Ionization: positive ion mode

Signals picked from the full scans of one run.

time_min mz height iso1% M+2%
1.88 123.048 7.2e1 - -
1.88 355.080 7.2e1 - -
1.89 307.083 3.3e2 29 -
1.89 613.169 2.5e2 27 -
1.89 101.025 1.3e2 - -
1.89 346.061 9.7e1 - -
1.92 314.096 1.0e2 - -
1.95 348.078 1.4e2 - -
1.96 132.101 5.0e2 - -
1.96 133.110 6.4e1 - -
1.97 269.112 2.8e2 - -
1.99 269.115 3.2e2 - -
1.99 136.065 3.0e2 10 -
2.05 152.060 3.0e2 8 -
2.05 284.103 1.7e2 - -
2.05 133.111 8.1e1 - -
2.16 229.160 1.1e2 - -
2.19 261.149 5.7e1 - -
2.47 247.135 1.6e2 10 -
2.55 120.076 7.1e2 - -
2.55 167.095 1.8e2 - -
2.55 121.088 1.5e2 - -
2.55 131.053 8.8e1 - -
2.64 384.124 9.3e1 26 -
2.71 220.121 3.6e2 - -
2.72 219.139 1.1e2 - -
2.86 203.147 7.0e1 - -
2.93 474.178 3.1e2 - -
2.93 319.139 5.8e1 - -
3.06 501.128 1.2e2 - -
3.11 229.162 6.6e1 - -
3.15 448.199 3.6e2 26 -
3.20 205.100 3.5e2 - -
3.20 189.078 1.4e2 11 -
3.24 307.177 5.8e1 - -
3.34 261.149 1.0e2 - -
3.51 113.967 5.9e1 - -
3.59 295.135 1.1e2 - -
3.60 581.152 2.3e3 28 8
3.60 693.091 9.6e1 40 -
3.60 613.142 7.5e1 - -
3.60 580.153 6.4e1 - -
3.63 438.195 5.7e1 - -
3.64 177.061 6.6e1 - -
3.73 158.966 9.9e1 - -
3.79 607.608 5.8e1 - -
3.80 582.158 1.9e3 24 5
3.80 613.146 1.6e2 - -
3.80 563.145 1.1e2 31 10
3.80 1161.314 1.0e2 56 -
3.80 608.112 7.3e1 - -
3.80 634.067 6.8e1 - -
3.80 603.140 6.3e1 - -
3.80 1215.227 5.6e1 - -
3.81 580.146 1.6e2 - -
3.81 579.138 8.6e1 - -
3.81 597.149 5.6e1 - -
3.82 406.176 6.0e1 - -
3.85 408.185 7.1e1 - -
3.85 406.171 6.2e1 - -
3.89 565.157 2.7e3 29 8
3.92 611.164 2.5e3 28 9
3.92 664.078 6.6e1 57 -
3.92 610.161 6.3e1 - -
3.93 449.119 6.9e1 - -
3.94 515.147 7.5e1 - -
4.05 1182.225 8.0e1 - -
4.05 618.071 7.6e1 - -
4.06 566.163 2.9e3 22 4
4.06 547.151 3.1e2 - -
4.06 1129.317 1.8e2 - -
4.06 1693.479 1.2e2 - -
4.06 245.192 8.7e1 18 -
4.07 592.109 6.3e1 51 -
4.08 340.079 4.4e2 17 -
4.08 730.050 1.0e2 - -
4.09 437.998 9.8e1 - -
4.10 611.168 5.7e1 31 -
4.12 449.112 7.2e2 - -
4.15 547.150 1.0e2 32 11
4.16 565.156 3.3e3 31 8
4.25 236.188 2.8e2 - -
4.28 433.119 1.1e2 - -
4.28 648.085 1.0e2 66 -
4.29 595.167 3.4e3 29 8
4.34 480.229 2.9e2 31 6
4.39 757.204 2.6e3 37 11
4.41 787.215 1.9e3 35 13
4.42 625.180 3.5e3 29 9
4.42 482.243 2.8e2 - -
4.42 678.095 8.1e1 - -
4.45 535.150 4.1e2 35 -
4.46 480.228 2.3e2 - -
4.52 683.155 3.8e2 39 -
4.52 653.141 6.8e1 - -
4.56 433.119 1.0e2 - -
4.64 339.077 1.8e2 - -
4.65 503.196 3.4e2 31 -
4.65 757.202 1.0e2 51 -
4.65 341.144 9.4e1 - -
